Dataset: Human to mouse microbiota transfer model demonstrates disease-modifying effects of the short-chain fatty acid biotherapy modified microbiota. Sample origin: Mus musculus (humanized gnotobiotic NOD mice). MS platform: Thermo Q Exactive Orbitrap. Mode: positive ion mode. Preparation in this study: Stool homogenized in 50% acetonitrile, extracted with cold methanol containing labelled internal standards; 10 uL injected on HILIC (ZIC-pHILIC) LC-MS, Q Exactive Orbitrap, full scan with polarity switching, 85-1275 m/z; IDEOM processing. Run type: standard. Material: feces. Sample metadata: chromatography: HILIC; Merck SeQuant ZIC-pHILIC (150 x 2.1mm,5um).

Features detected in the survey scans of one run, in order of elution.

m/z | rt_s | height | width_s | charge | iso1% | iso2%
249.1854 | 313 | 4.9e5 | 10 | - | - | -
157.0764 | 314 | 5.4e5 | 5 | - | - | -
160.0971 | 315 | 5.4e5 | 13 | - | - | -
556.3542 | 316 | 5.1e5 | 10 | - | - | -
144.1019 | 316 | 4.4e5 | 16 | - | - | -
174.1208 | 317 | 4.8e5 | 5 | - | - | -
113.0599 | 317 | 3.9e5 | 10 | - | - | -
150.1127 | 318 | 5.8e5 | 61 | - | - | -
91.0543 | 318 | 8.7e5 | 13 | - | - | -
144.0811 | 318 | 7.5e5 | 21 | - | - | -
576.3296 | 318 | 6.1e5 | 28 | - | - | -
121.0693 | 318 | 5.8e5 | 29 | - | - | -
341.7645 | 318 | 4.8e5 | 4 | - | - | -
252.2688 | 319 | 7.1e5 | 13 | - | - | -
158.0968 | 319 | 5.6e5 | 21 | - | - | -
163.0966 | 320 | 8.2e5 | 6 | - | - | -
102.0913 | 320 | 6.6e5 | 19 | - | - | -
354.0302 | 320 | 6.5e5 | 16 | - | - | -
393.2256 | 320 | 6.0e5 | 21 | - | - | -
168.0808 | 321 | 5.5e5 | 13 | - | - | -
220.0972 | 321 | 5.0e5 | 22 | - | - | -
254.9532 | 322 | 7.7e5 | 10 | - | - | -
171.1494 | 322 | 4.5e5 | 8 | - | - | -
204.1222 | 324 | 9.8e5 | 19 | - | - | -
391.2845 | 324 | 6.3e5 | 27 | - | - | -
203.0945 | 324 | 6.0e5 | 16 | - | - | -
260.2990 | 326 | 8.8e5 | 18 | - | - | -
256.0248 | 326 | 4.8e5 | 5 | - | - | -
400.2448 | 327 | 6.6e5 | 31 | - | - | -
99.0804 | 327 | 4.1e5 | 37 | - | - | -
338.3419 | 328 | 5.6e5 | 7 | - | - | -
556.3541 | 329 | 7.2e5 | 12 | - | - | -
100.1120 | 329 | 6.9e5 | 18 | - | - | -
453.8454 | 329 | 6.6e5 | 5 | - | - | -
214.0907 | 329 | 5.3e5 | 8 | - | - | -
172.0972 | 329 | 4.2e5 | 11 | - | - | -
137.0234 | 329 | 4.9e5 | 16 | - | - | -
260.2449 | 330 | 5.7e5 | 9 | - | - | -
356.2789 | 330 | 4.4e5 | 9 | - | - | -
238.0625 | 330 | 4.3e5 | 8 | - | - | -
171.1496 | 334 | 5.9e5 | 69 | - | - | -
254.0571 | 335 | 6.1e5 | 24 | - | - | -
203.0945 | 335 | 4.1e5 | 13 | - | - | -
233.1501 | 336 | 8.7e5 | 21 | - | - | -
457.1976 | 336 | 7.3e5 | 17 | - | - | -
282.1678 | 336 | 6.5e5 | 13 | - | - | -
245.0281 | 337 | 9.8e5 | 30 | - | - | -
254.9647 | 337 | 9.0e5 | 9 | - | - | -
239.1281 | 338 | 6.1e5 | 33 | - | - | -
393.2261 | 338 | 4.6e5 | 6 | - | - | -
249.1853 | 339 | 5.6e5 | 28 | - | - | -
85.0258 | 340 | 9.8e5 | 32 | - | - | -
172.1335 | 340 | 4.9e5 | 30 | - | - | -
146.0604 | 340 | 3.8e5 | 11 | - | - | -
102.0914 | 341 | 6.3e5 | 54 | - | - | -
118.0864 | 342 | 3.4e5 | 37 | - | - | -
388.2518 | 343 | 3.2e5 | 8 | - | - | -
155.0707 | 343 | 3.2e5 | 9 | - | - | -
168.9464 | 346 | 8.6e5 | 70 | - | - | -
400.2447 | 346 | 7.1e5 | 62 | - | - | -
260.0766 | 347 | 7.5e5 | 14 | - | - | -
261.1605 | 347 | 4.8e5 | 9 | - | - | -
152.0709 | 347 | 4.0e5 | 21 | - | - | -
147.0918 | 347 | 3.6e5 | 9 | - | - | -
158.1542 | 347 | 3.4e5 | 4 | - | - | -
296.9187 | 348 | 3.4e5 | 42 | - | - | -
224.0304 | 348 | 2.7e5 | 5 | - | - | -
97.9914 | 349 | 2.6e5 | 29 | - | - | -
200.2015 | 351 | 3.2e5 | 11 | - | - | -
169.1270 | 351 | 2.6e5 | 7 | - | - | -
139.0182 | 352 | 3.5e5 | 18 | - | - | -
266.1791 | 353 | 3.9e5 | 6 | - | - | -
166.0897 | 353 | 3.2e5 | 6 | - | - | -
181.0694 | 353 | 8.8e5 | 22 | - | - | -
139.0949 | 353 | 7.5e5 | 71 | - | - | -
214.0912 | 353 | 7.0e5 | 55 | - | - | -
651.7984 | 353 | 5.3e5 | 12 | - | - | -
130.0865 | 353 | 3.7e5 | 23 | - | - | -
453.3113 | 353 | 3.5e5 | 8 | - | - | -
180.0579 | 353 | 2.4e5 | 21 | - | - | -
266.1635 | 354 | 5.1e5 | 13 | - | - | -
188.1286 | 354 | 4.8e5 | 26 | - | - | -
387.3302 | 355 | 3.4e5 | 8 | - | - | -
161.0713 | 356 | 3.4e5 | 16 | - | - | -
170.1179 | 357 | 6.1e5 | 37 | - | - | -
100.1122 | 357 | 3.9e5 | 15 | - | - | -
133.0861 | 358 | 2.7e5 | 20 | - | - | -
144.0811 | 358 | 2.7e5 | 23 | - | - | -
190.1080 | 359 | 4.3e5 | 40 | - | - | -
330.3376 | 359 | 1.9e5 | 5 | - | - | -
184.9206 | 360 | 2.4e5 | 25 | - | - | -
379.2376 | 360 | 2.3e5 | 10 | - | - | -
234.9182 | 361 | 9.9e5 | 78 | - | - | -
274.9105 | 361 | 5.3e5 | 45 | - | - | -
150.0908 | 361 | 2.3e5 | 41 | - | - | -
142.1172 | 361 | 1.9e5 | 18 | - | - | -
260.1314 | 362 | 3.9e5 | 9 | - | - | -
277.1800 | 362 | 2.1e5 | 9 | - | - | -
250.8922 | 362 | 2.1e5 | 8 | - | - | -
313.1763 | 362 | 1.9e5 | 6 | - | - | -
255.0135 | 362 | 1.7e5 | 8 | - | - | -
222.1494 | 363 | 2.1e5 | 42 | - | - | -
164.0708 | 364 | 2.0e5 | 13 | - | - | -
173.0800 | 364 | 1.9e5 | 17 | - | - | -
142.1229 | 364 | 1.3e5 | 8 | - | - | -
247.1219 | 365 | 2.5e5 | 7 | - | - | -
340.8821 | 365 | 2.5e5 | 26 | - | - | -
266.2437 | 365 | 1.9e5 | 7 | - | - | -
266.1733 | 366 | 8.1e5 | 20 | - | - | -
242.0582 | 366 | 2.4e5 | 6 | - | - | -
144.9277 | 367 | 8.0e5 | 50 | - | - | -
178.1062 | 367 | 6.4e5 | 5 | - | - | -
224.0682 | 367 | 6.0e5 | 26 | - | - | -
140.0821 | 367 | 3.8e5 | 7 | - | - | -
125.0713 | 367 | 1.8e5 | 12 | - | - | -
144.1384 | 367 | 2.3e5 | 13 | - | - | -
348.7735 | 367 | 2.0e5 | 7 | - | - | -
266.0776 | 368 | 8.5e5 | 9 | - | - | -
260.1405 | 368 | 6.6e5 | 9 | - | - | -
383.2181 | 368 | 5.3e5 | 55 | - | - | -
679.4518 | 368 | 2.1e5 | 10 | - | - | -
253.9242 | 368 | 1.9e5 | 13 | - | - | -
343.3072 | 368 | 1.8e5 | 7 | - | - | -
168.0810 | 368 | 1.6e5 | 6 | - | - | -
121.0499 | 368 | 1.5e5 | 11 | - | - | -
163.0757 | 369 | 5.1e5 | 68 | - | - | -
198.1859 | 369 | 2.1e5 | 18 | - | - | -
195.1020 | 369 | 1.8e5 | 10 | - | - | -
153.0911 | 369 | 1.7e5 | 8 | - | - | -
257.1499 | 370 | 4.2e5 | 43 | - | - | -
266.2378 | 370 | 2.4e5 | 15 | - | - | -
380.9010 | 370 | 1.9e5 | 21 | - | - | -
212.0330 | 370 | 1.8e5 | 9 | - | - | -
116.0708 | 370 | 1.4e5 | 19 | - | - | -
223.0967 | 371 | 5.1e5 | 50 | - | - | -
90.0914 | 371 | 1.3e5 | 5 | - | - | -
250.8922 | 372 | 2.7e5 | 19 | - | - | -
333.3345 | 372 | 2.2e5 | 12 | - | - | -
186.1243 | 372 | 2.1e5 | 20 | - | - | -
170.0605 | 373 | 2.6e5 | 40 | - | - | -
456.3531 | 373 | 1.9e5 | 15 | - | - | -
136.0219 | 373 | 1.9e5 | 30 | - | - | -
177.1278 | 374 | 2.1e5 | 24 | - | - | -
322.1041 | 374 | 1.1e5 | 15 | - | - | -
253.0975 | 375 | 3.7e5 | 42 | - | - | -
331.0641 | 375 | 1.5e5 | 9 | - | - | -
220.1340 | 376 | 1.5e5 | 8 | - | - | -
379.2381 | 377 | 2.6e5 | 26 | - | - | -
149.1175 | 377 | 2.2e5 | 14 | - | - | -
252.9288 | 377 | 1.9e5 | 12 | - | - | -
260.2943 | 377 | 1.5e5 | 8 | - | - | -
349.2650 | 378 | 1.6e5 | 17 | - | - | -
145.0973 | 378 | 1.4e5 | 8 | - | - | -
227.6774 | 379 | 4.5e5 | 9 | - | - | -
679.5724 | 379 | 1.9e5 | 19 | - | - | -
330.3373 | 379 | 1.7e5 | 7 | - | - | -
682.5208 | 379 | 1.6e5 | 13 | - | - | -
472.3771 | 380 | 2.9e5 | 35 | - | - | -
239.1495 | 380 | 1.5e5 | 7 | - | - | -
278.2118 | 381 | 2.4e5 | 9 | - | - | -
150.0270 | 381 | 1.3e5 | 8 | - | - | -
178.0867 | 381 | 1.3e5 | 5 | - | - | -
158.0819 | 381 | 1.3e5 | 9 | - | - | -
129.1026 | 381 | 1.3e5 | 11 | - | - | -
220.0975 | 381 | 1.2e5 | 6 | - | - | -
153.0913 | 382 | 1.9e5 | 6 | - | - | -
206.1012 | 382 | 1.8e5 | 12 | - | - | -
183.1022 | 382 | 1.4e5 | 10 | - | - | -
138.0553 | 382 | 1.2e5 | 8 | - | - | -
256.0567 | 382 | 1.6e5 | 6 | - | - | -
86.0963 | 383 | 3.0e5 | 5 | - | - | -
340.2267 | 383 | 2.9e5 | 8 | - | - | -
244.1908 | 383 | 2.1e5 | 15 | - | - | -
163.1334 | 383 | 1.7e5 | 19 | - | - | -
166.0503 | 383 | 1.7e5 | 12 | - | - | -
151.0868 | 383 | 1.6e5 | 6 | - | - | -
176.0057 | 383 | 1.6e5 | 5 | - | - | -
131.0690 | 383 | 1.5e5 | 13 | - | - | -
187.1449 | 383 | 1.2e5 | 7 | - | - | -
266.0691 | 384 | 6.3e5 | 7 | - | - | -
91.0543 | 384 | 3.5e5 | 8 | - | - | -
260.1331 | 384 | 3.1e5 | 15 | - | - | -
113.0712 | 384 | 1.8e5 | 17 | - | - | -
238.0454 | 385 | 3.8e5 | 7 | - | - | -
340.2043 | 385 | 2.0e5 | 7 | - | - | -
356.2797 | 386 | 4.3e5 | 64 | - | - | -
132.0810 | 386 | 4.1e5 | 19 | - | - | -
130.9667 | 386 | 3.2e5 | 23 | - | - | -
340.1816 | 386 | 2.4e5 | 11 | - | - | -
150.0684 | 386 | 1.6e5 | 6 | - | - | -
216.0638 | 387 | 4.4e5 | 10 | - | - | -
331.7564 | 387 | 3.1e5 | 27 | - | - | -
103.9557 | 387 | 1.7e5 | 39 | - | - | -
86.0964 | 388 | 4.9e5 | 8 | - | - | -
279.0975 | 388 | 3.3e5 | 8 | - | - | -
405.1998 | 388 | 3.1e5 | 23 | - | - | -
100.1121 | 388 | 2.8e5 | 15 | - | - | -
252.1268 | 388 | 2.1e5 | 7 | - | - | -
183.1021 | 388 | 1.6e5 | 4 | - | - | -
391.2847 | 389 | 6.1e5 | 63 | - | - | -
277.1994 | 389 | 5.7e5 | 61 | - | - | -
497.3382 | 389 | 3.4e5 | 35 | - | - | -
218.0769 | 389 | 2.7e5 | 7 | - | - | -
682.5200 | 389 | 2.6e5 | 14 | - | - | -
256.1657 | 389 | 2.3e5 | 24 | - | - | -
220.1340 | 389 | 1.9e5 | 7 | - | - | -
453.8456 | 390 | 9.7e5 | 21 | - | - | -
340.2169 | 390 | 3.6e5 | 22 | - | - | -
247.0590 | 390 | 2.7e5 | 23 | - | - | -
324.1254 | 390 | 2.1e5 | 32 | - | - | -
178.0981 | 390 | 1.7e5 | 11 | - | - | -
272.0953 | 390 | 1.7e5 | 6 | - | - | -
285.0642 | 391 | 4.4e5 | 16 | - | - | -
86.0601 | 391 | 2.9e5 | 49 | - | - | -
239.1502 | 391 | 2.2e5 | 7 | - | - | -
110.0465 | 391 | 1.9e5 | 7 | - | - | -
110.0717 | 391 | 1.9e5 | 13 | - | - | -
85.0639 | 391 | 1.3e5 | 24 | - | - | -
123.0441 | 391 | 1.2e5 | 15 | - | - | -
112.0871 | 392 | 4.8e5 | 42 | - | - | -
266.1843 | 392 | 4.7e5 | 10 | - | - | -
260.2232 | 392 | 3.5e5 | 8 | - | - | -
138.0971 | 392 | 2.2e5 | 13 | - | - | -
204.0680 | 392 | 2.1e5 | 4 | - | - | -
247.0816 | 393 | 3.6e5 | 20 | - | - | -
198.1858 | 393 | 2.2e5 | 13 | - | - | -
288.2172 | 393 | 2.1e5 | 18 | - | - | -
202.1066 | 394 | 4.6e5 | 15 | - | - | -
168.0811 | 394 | 3.8e5 | 11 | - | - | -
325.1220 | 394 | 3.3e5 | 11 | - | - | -
341.1863 | 394 | 3.3e5 | 10 | - | - | -
146.0603 | 394 | 2.4e5 | 16 | - | - | -
278.2120 | 394 | 2.4e5 | 15 | - | - | -
343.1539 | 394 | 2.2e5 | 11 | - | - | -
341.7642 | 395 | 9.9e5 | 33 | - | - | -
242.0584 | 395 | 8.2e5 | 10 | - | - | -
227.6775 | 395 | 4.5e5 | 11 | - | - | -
125.0712 | 395 | 2.5e5 | 27 | - | - | -
209.1653 | 395 | 2.1e5 | 33 | - | - | -
249.1138 | 396 | 7.1e5 | 36 | - | - | -
187.0874 | 396 | 2.0e5 | 8 | - | - | -
138.0861 | 396 | 1.9e5 | 38 | - | - | -
142.0866 | 396 | 3.1e5 | 8 | - | - | -
240.1428 | 396 | 2.4e5 | 17 | - | - | -
180.1025 | 396 | 1.5e5 | 9 | - | - | -
331.2546 | 397 | 5.5e5 | 30 | - | - | -
221.1289 | 397 | 2.9e5 | 8 | - | - | -
204.1342 | 397 | 2.5e5 | 7 | - | - | -
158.0969 | 397 | 2.1e5 | 9 | - | - | -
96.0478 | 398 | 5.3e5 | 9 | - | - | -
117.0578 | 398 | 3.7e5 | 12 | - | - | -
183.1020 | 398 | 2.5e5 | 6 | - | - | -
207.0758 | 398 | 2.1e5 | 22 | - | - | -
288.0587 | 399 | 5.5e5 | 12 | - | - | -
272.1862 | 400 | 5.2e5 | 13 | - | - | -
206.1393 | 401 | 5.3e5 | 47 | - | - | -
209.0926 | 401 | 4.2e5 | 13 | - | - | -
252.1448 | 401 | 3.3e5 | 7 | - | - | -
220.0972 | 402 | 9.0e5 | 3 | - | - | -
217.1075 | 402 | 8.2e5 | 10 | - | - | -
151.0751 | 404 | 8.9e5 | 4 | - | - | -
191.0535 | 405 | 8.1e5 | 6 | - | - | -
322.1191 | 411 | 9.7e5 | 21 | - | - | -
161.1076 | 411 | 9.4e5 | 6 | - | - | -
212.9932 | 411 | 7.8e5 | 8 | - | - | -
449.2402 | 412 | 9.7e5 | 8 | - | - | -
453.3111 | 413 | 4.8e5 | 8 | - | - | -
119.0607 | 414 | 6.4e5 | 11 | - | - | -
681.5185 | 415 | 8.9e5 | 74 | - | - | -
193.0956 | 415 | 4.0e5 | 11 | - | - | -
247.2108 | 415 | 4.0e5 | 4 | - | - | -
224.0685 | 416 | 9.1e5 | 11 | - | - | -
282.2798 | 416 | 4.4e5 | 8 | - | - | -
332.3314 | 416 | 3.6e5 | 13 | - | - | -
143.0730 | 416 | 3.4e5 | 8 | - | - | -
405.1995 | 416 | 3.1e5 | 18 | - | - | -
277.1994 | 417 | 6.5e5 | 64 | - | - | -
331.0648 | 417 | 5.2e5 | 11 | - | - | -
134.9787 | 417 | 4.6e5 | 5 | - | - | -
115.0542 | 417 | 3.8e5 | 10 | - | - | -
132.0808 | 418 | 9.7e5 | 10 | - | - | -
123.0361 | 418 | 7.9e5 | 7 | - | - | -
331.7562 | 418 | 3.2e5 | 8 | - | - | -
350.1715 | 418 | 2.9e5 | 8 | - | - | -
187.0871 | 419 | 5.5e5 | 13 | - | - | -
144.0812 | 419 | 4.4e5 | 11 | - | - | -
342.1445 | 419 | 3.2e5 | 7 | - | - | -
264.1078 | 419 | 3.1e5 | 15 | - | - | -
170.0604 | 420 | 9.3e5 | 11 | - | - | -
189.0743 | 420 | 8.8e5 | 15 | - | - | -
142.0653 | 420 | 3.8e5 | 7 | - | - | -
197.0192 | 420 | 3.2e5 | 9 | - | - | -
223.0969 | 421 | 4.3e5 | 64 | - | - | -
172.1335 | 421 | 3.2e5 | 60 | - | - | -
158.1541 | 421 | 2.7e5 | 15 | - | - | -
171.1019 | 422 | 4.9e5 | 22 | - | - | -
207.1597 | 422 | 4.2e5 | 66 | - | - | -
89.0598 | 422 | 4.1e5 | 8 | - | - | -
247.1422 | 422 | 3.7e5 | 7 | - | - | -
111.0635 | 422 | 2.6e5 | 11 | - | - | -
142.0865 | 422 | 2.4e5 | 60 | - | - | -
313.1760 | 422 | 2.6e5 | 8 | - | - | -
222.1492 | 422 | 2.1e5 | 7 | - | - | -
219.0009 | 423 | 3.6e5 | 10 | - | - | -
153.0911 | 423 | 3.1e5 | 9 | - | - | -
207.0767 | 424 | 5.8e5 | 12 | - | - | -
166.0502 | 424 | 3.1e5 | 30 | - | - | -
184.9206 | 424 | 3.0e5 | 17 | - | - | -
273.1528 | 424 | 2.3e5 | 6 | - | - | -
142.1229 | 425 | 3.2e5 | 12 | - | - | -
181.0695 | 425 | 2.6e5 | 11 | - | - | -
235.1181 | 425 | 2.4e5 | 11 | - | - | -
85.0643 | 426 | 3.1e5 | 6 | - | - | -
228.1960 | 427 | 4.1e5 | 65 | - | - | -
301.2936 | 427 | 3.0e5 | 15 | - | - | -
172.1165 | 427 | 2.5e5 | 12 | - | - | -
115.0390 | 427 | 1.9e5 | 8 | - | - | -
155.0818 | 428 | 3.5e5 | 62 | - | - | -
193.1423 | 428 | 2.3e5 | 9 | - | - | -
158.1179 | 428 | 2.1e5 | 25 | - | - | -
365.2072 | 428 | 1.9e5 | 7 | - | - | -
85.0647 | 429 | 5.3e5 | 4 | - | - | -
356.2797 | 429 | 4.1e5 | 65 | - | - | -
257.1498 | 429 | 3.4e5 | 61 | - | - | -
300.2028 | 429 | 2.8e5 | 8 | - | - | -
128.9488 | 429 | 2.7e5 | 19 | - | - | -
154.0978 | 430 | 7.3e5 | 10 | - | - | -
151.0974 | 430 | 7.2e5 | 8 | - | - | -
239.1279 | 430 | 7.0e5 | 61 | - | - | -
195.1229 | 430 | 5.9e5 | 11 | - | - | -
89.0710 | 430 | 4.8e5 | 12 | - | - | -
204.1020 | 430 | 4.7e5 | 7 | - | - | -
234.1341 | 430 | 4.5e5 | 10 | - | - | -
141.0660 | 430 | 3.6e5 | 14 | - | - | -
127.0867 | 430 | 3.0e5 | 6 | - | - | -
373.3142 | 430 | 2.9e5 | 8 | - | - | -
306.3067 | 430 | 2.5e5 | 13 | - | - | -
304.3181 | 430 | 2.5e5 | 6 | - | - | -
526.8829 | 430 | 2.3e5 | 5 | - | - | -
229.0430 | 431 | 2.2e5 | 12 | - | - | -
100.1121 | 432 | 9.2e5 | 10 | - | - | -
286.1804 | 432 | 5.4e5 | 40 | - | - | -
256.0693 | 433 | 6.8e5 | 12 | - | - | -
268.1528 | 433 | 5.2e5 | 14 | - | - | -
85.0257 | 434 | 7.3e5 | 13 | - | - | -
217.1075 | 434 | 6.8e5 | 58 | - | - | -
241.1550 | 434 | 4.5e5 | 43 | - | - | -
372.2490 | 434 | 2.8e5 | 18 | - | - | -
103.0541 | 434 | 2.3e5 | 7 | - | - | -
174.0557 | 434 | 1.8e5 | 12 | - | - | -
246.0661 | 435 | 9.0e5 | 8 | - | - | -
102.0913 | 435 | 7.8e5 | 14 | - | - | -
180.0884 | 435 | 7.5e5 | 12 | - | - | -
144.1020 | 435 | 7.3e5 | 10 | - | - | -
150.1127 | 435 | 5.1e5 | 63 | - | - | -
171.1495 | 436 | 4.3e5 | 63 | - | - | -
85.0650 | 438 | 5.6e5 | 7 | - | - | -
475.3260 | 438 | 5.1e5 | 18 | - | - | -
318.2792 | 438 | 4.3e5 | 28 | - | - | -
272.1954 | 438 | 3.8e5 | 24 | - | - | -
176.0921 | 438 | 3.3e5 | 25 | - | - | -
149.1176 | 438 | 1.7e5 | 27 | - | - | -
124.0871 | 438 | 8.6e5 | 15 | - | - | -
114.0915 | 438 | 4.5e5 | 12 | - | - | -
413.2893 | 438 | 4.5e5 | 14 | - | - | -
405.1999 | 438 | 3.4e5 | 37 | - | - | -
228.1234 | 438 | 2.7e5 | 34 | - | - | -
348.7730 | 438 | 2.4e5 | 11 | - | - | -
379.2382 | 438 | 2.0e5 | 26 | - | - | -
204.1020 | 438 | 1.9e5 | 9 | - | - | -
229.0611 | 439 | 6.4e5 | 23 | - | - | -
262.1915 | 439 | 2.6e5 | 9 | - | - | -
150.0913 | 440 | 1.9e5 | 41 | - | - | -
250.8920 | 441 | 2.9e5 | 50 | - | - | -
136.0218 | 441 | 1.7e5 | 36 | - | - | -
171.1020 | 441 | 1.1e5 | 31 | - | - | -
383.2177 | 442 | 5.0e5 | 60 | - | - | -
229.1816 | 442 | 1.7e5 | 32 | - | - | -
129.0661 | 442 | 1.5e5 | 17 | - | - | -
306.3071 | 442 | 1.4e5 | 15 | - | - | -
679.5723 | 443 | 1.5e5 | 8 | - | - | -
178.1342 | 443 | 1.2e5 | 26 | - | - | -
287.1844 | 443 | 1.1e5 | 11 | - | - | -
285.1723 | 444 | 2.0e5 | 17 | - | - | -
246.0987 | 444 | 1.4e5 | 6 | - | - | -
121.0603 | 444 | 1.2e5 | 5 | - | - | -
138.0858 | 444 | 1.0e5 | 7 | - | - | -
193.1341 | 445 | 1.6e5 | 31 | - | - | -
144.0658 | 445 | 1.3e5 | 31 | - | - | -
166.0976 | 446 | 1.6e5 | 15 | - | - | -
384.2208 | 446 | 1.6e5 | 27 | - | - | -
220.0973 | 446 | 1.3e5 | 20 | - | - | -
183.0653 | 446 | 9.8e4 | 24 | - | - | -
130.0865 | 447 | 6.5e5 | 15 | - | - | -
342.2649 | 447 | 1.5e5 | 9 | - | - | -
226.9050 | 447 | 1.3e5 | 28 | - | - | -
143.0819 | 447 | 1.1e5 | 27 | - | - | -
130.0654 | 447 | 1.0e5 | 11 | - | - | -
148.0971 | 448 | 8.6e5 | 16 | - | - | -
116.0708 | 448 | 6.0e5 | 13 | - | - | -
